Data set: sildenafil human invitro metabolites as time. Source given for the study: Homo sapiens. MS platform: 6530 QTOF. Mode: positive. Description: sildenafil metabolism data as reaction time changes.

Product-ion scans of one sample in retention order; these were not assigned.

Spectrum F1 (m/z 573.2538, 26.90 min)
#Peak m/z|rel. int.
186.1178|1
251.1321|3
253.1038|2
271.1152|6
289.1240|3
325.1343|2
343.1378|28
344.1332|5
356.1382|2
369.1442|2
457.2020|2
501.2329|17
502.2439|3
573.2534|100

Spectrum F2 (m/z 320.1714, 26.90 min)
#Peak m/z|rel. int.
100.0476|100
102.0600|56
108.9630|19
131.0875|21
158.9141|12
165.0681|15
171.0604|20
182.0651|22
184.8898|32
202.8998|10
220.9194|12
233.0933|16
237.0825|13
266.1448|12

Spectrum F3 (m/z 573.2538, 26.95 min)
#Peak m/z|rel. int.
153.0834|3
193.0449|2
209.0787|2
253.1022|2
271.1153|5
325.1291|2
343.1350|32
344.1469|4
418.8229|2
429.2186|2
485.1862|2
501.2297|17
502.2148|5
573.2542|100

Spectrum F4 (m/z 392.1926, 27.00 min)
#Peak m/z|rel. int.
100.0476|100
100.1003|6
131.0737|9
137.0900|14
143.0814|6
149.0519|5
183.9677|6
199.1388|5
213.0527|12
219.0664|5
222.1046|15
226.0219|5
229.0650|17
271.8352|13

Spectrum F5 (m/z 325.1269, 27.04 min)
#Peak m/z|rel. int.
101.9544|6
112.0400|6
113.0298|7
124.9595|6
130.9820|11
137.8645|7
140.9157|100
140.9720|16
141.0818|6
169.0994|11
206.8885|21
214.8504|6
217.0696|6
220.9128|7

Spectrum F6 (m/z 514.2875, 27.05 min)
#Peak m/z|rel. int.
100.0477|100
117.0550|71
131.0652|29
133.0876|66
161.0681|50
188.0789|9
202.9508|9
210.8370|40
215.1240|22
261.0816|63
345.1507|9
443.2000|23
444.4981|15
474.2860|11

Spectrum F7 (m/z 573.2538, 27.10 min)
#Peak m/z|rel. int.
109.0219|3
137.0498|1
154.0608|2
227.0867|2
253.1026|2
255.0902|2
271.1170|3
343.1340|27
344.1414|7
429.1969|1
501.2296|14
501.5324|1
502.2250|2
573.2527|100

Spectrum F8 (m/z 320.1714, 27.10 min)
#Peak m/z|rel. int.
100.0477|49
101.0450|33
121.0969|28
125.9943|24
131.0862|100
143.0238|13
149.0314|10
155.0510|17
160.0093|23
181.9753|48
184.8944|14
202.9045|73
220.9181|71
306.1484|16

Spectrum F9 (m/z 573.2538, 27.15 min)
#Peak m/z|rel. int.
100.0432|2
101.0478|3
156.0696|3
253.1053|3
271.1141|8
325.1290|2
343.1378|34
344.1357|9
399.8311|1
403.1082|1
457.1987|1
501.2292|21
502.2379|5
573.2534|100

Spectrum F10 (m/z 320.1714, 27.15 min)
#Peak m/z|rel. int.
100.0086|4
100.0480|100
114.8719|20
115.0073|7
121.0658|13
137.1704|4
144.0388|6
161.9043|16
161.9392|5
196.8607|9
199.1232|10
202.9124|22
225.9287|12
281.9433|12

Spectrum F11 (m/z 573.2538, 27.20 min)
#Peak m/z|rel. int.
231.0967|2
263.0976|3
325.1265|6
343.1357|25
343.7003|1
344.1370|11
485.1931|2
501.1279|2
501.2285|18
501.3259|1
502.2335|6
502.3932|2
503.2409|2
573.2525|100

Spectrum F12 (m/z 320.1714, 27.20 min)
#Peak m/z|rel. int.
100.0465|100
109.0689|29
112.0341|13
112.9021|11
125.0693|10
140.9574|12
143.0319|12
146.9328|29
146.9897|9
159.9023|14
172.0654|26
173.9113|26
183.0356|9
202.9050|23

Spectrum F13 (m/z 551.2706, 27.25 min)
#Peak m/z|rel. int.
100.0460|100
239.0992|20
241.0345|18
307.0539|22
327.1570|21
340.8201|26
392.1064|15
398.8176|52
414.9676|30
425.2094|18
428.8024|20
446.0332|15
473.2388|21
507.1737|20

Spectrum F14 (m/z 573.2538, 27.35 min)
#Peak m/z|rel. int.
187.0712|2
227.0842|1
231.1233|2
253.0991|1
271.1204|2
337.0977|1
343.1377|30
344.1519|2
346.1496|1
413.1607|1
485.1964|3
501.2340|17
502.2294|5
573.2517|100

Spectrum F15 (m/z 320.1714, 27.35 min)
#Peak m/z|rel. int.
100.0468|100
100.1352|6
117.0053|7
121.0655|24
125.0625|53
134.0314|10
146.1636|10
150.8265|5
151.0527|8
157.1945|5
172.8332|17
198.8964|6
208.1003|12
220.9109|39

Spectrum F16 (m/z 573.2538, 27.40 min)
#Peak m/z|rel. int.
171.0564|2
227.0721|2
271.1194|3
287.1092|2
292.1046|1
327.0822|2
343.1334|30
344.1391|7
379.1260|2
457.1924|1
485.1988|4
501.2307|13
502.2323|4
573.2507|100

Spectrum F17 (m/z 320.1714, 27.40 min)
#Peak m/z|rel. int.
100.0478|100
100.1171|10
101.0490|39
106.9582|11
118.0868|36
119.0868|10
125.0596|27
132.8832|17
147.1115|23
170.8744|11
183.9252|8
202.9046|41
214.8539|11
264.8806|22

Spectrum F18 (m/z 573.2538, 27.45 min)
#Peak m/z|rel. int.
271.1143|5
325.1296|2
327.1325|2
343.1365|43
344.1384|5
345.1433|2
393.0363|2
485.1894|3
501.2315|17
501.3535|2
502.2452|5
503.2297|3
529.2313|2
573.2523|100

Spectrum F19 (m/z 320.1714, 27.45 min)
#Peak m/z|rel. int.
100.0482|100
100.9211|7
107.9929|6
125.0568|32
128.9464|21
140.9535|12
175.0324|25
201.0906|22
202.9135|30
203.0902|25
215.8690|12
274.8477|7
308.2525|16
314.2076|7

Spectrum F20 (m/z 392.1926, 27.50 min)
#Peak m/z|rel. int.
100.0491|100
101.0602|39
102.9711|49
111.0866|38
111.1125|14
133.1012|23
149.0922|44
151.0498|21
159.0851|14
163.0714|17
195.8733|17
209.8652|31
255.0566|16
289.0765|24

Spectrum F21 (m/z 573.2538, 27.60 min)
#Peak m/z|rel. int.
203.0638|2
207.0707|2
255.0962|2
271.1161|3
290.1231|3
343.1382|34
344.1466|5
429.2201|2
485.2040|3
494.3043|2
501.2275|31
502.2353|4
503.2153|1
573.2533|100

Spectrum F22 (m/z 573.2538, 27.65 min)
#Peak m/z|rel. int.
188.0498|1
242.0855|3
271.1182|7
272.1052|1
343.1342|33
343.9952|1
344.1361|11
345.1340|1
385.3409|3
501.2311|16
502.2350|4
531.2189|1
557.2903|2
573.2538|100

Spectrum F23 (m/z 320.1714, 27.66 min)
#Peak m/z|rel. int.
100.0461|100
112.9003|10
113.0612|6
114.9750|7
125.0624|44
140.9654|6
158.8839|28
162.9190|6
172.8716|7
191.0807|9
203.0714|8
203.1376|6
204.9201|9
220.9210|7

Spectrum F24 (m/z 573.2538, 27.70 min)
#Peak m/z|rel. int.
229.0622|2
253.0916|2
271.1121|3
312.0468|2
325.1241|2
343.1353|30
344.1421|8
345.1433|3
413.1655|2
485.2084|2
501.2291|18
501.5166|2
502.2318|4
573.2532|100

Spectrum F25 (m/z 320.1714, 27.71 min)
#Peak m/z|rel. int.
100.0459|100
100.9032|13
101.0479|27
112.9045|16
118.0624|10
125.0537|41
125.9058|20
128.9388|27
140.1465|78
146.9415|16
155.0941|9
219.1090|72
220.9362|23
246.9232|16

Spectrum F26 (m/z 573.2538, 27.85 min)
#Peak m/z|rel. int.
166.0515|2
271.1221|2
342.1057|1
343.1357|33
343.2286|1
344.0274|1
344.1306|5
363.1329|2
368.2108|1
369.1569|2
486.1886|1
501.2330|19
502.2354|5
573.2500|100

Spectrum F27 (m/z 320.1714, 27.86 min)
#Peak m/z|rel. int.
100.0462|56
101.0820|9
104.0038|20
125.0611|100
140.9117|28
140.9473|36
141.9792|18
172.9329|35
188.8962|38
189.1415|14
201.1272|12
202.9118|25
222.8077|10
246.9264|15

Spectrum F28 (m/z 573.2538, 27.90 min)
#Peak m/z|rel. int.
199.0801|1
271.1151|9
325.1210|3
343.1359|36
344.1425|2
429.2191|2
441.7861|2
451.1563|1
475.2190|2
485.2201|2
501.2368|11
502.2364|5
530.2090|1
573.2519|100

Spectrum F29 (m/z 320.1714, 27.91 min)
#Peak m/z|rel. int.
100.0470|100
100.0720|40
107.0903|23
118.9368|18
123.0829|10
124.0352|38
130.9564|9
148.1043|18
161.8999|10
171.0629|28
202.9040|12
210.1087|19
220.9207|40
244.1624|48

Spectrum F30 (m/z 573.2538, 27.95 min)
#Peak m/z|rel. int.
253.1059|4
254.1102|2
259.8518|2
271.1190|6
325.1207|2
326.1237|2
342.1249|2
343.1318|38
344.1428|7
413.1772|3
485.2022|5
501.2264|13
502.2295|6
573.2518|100
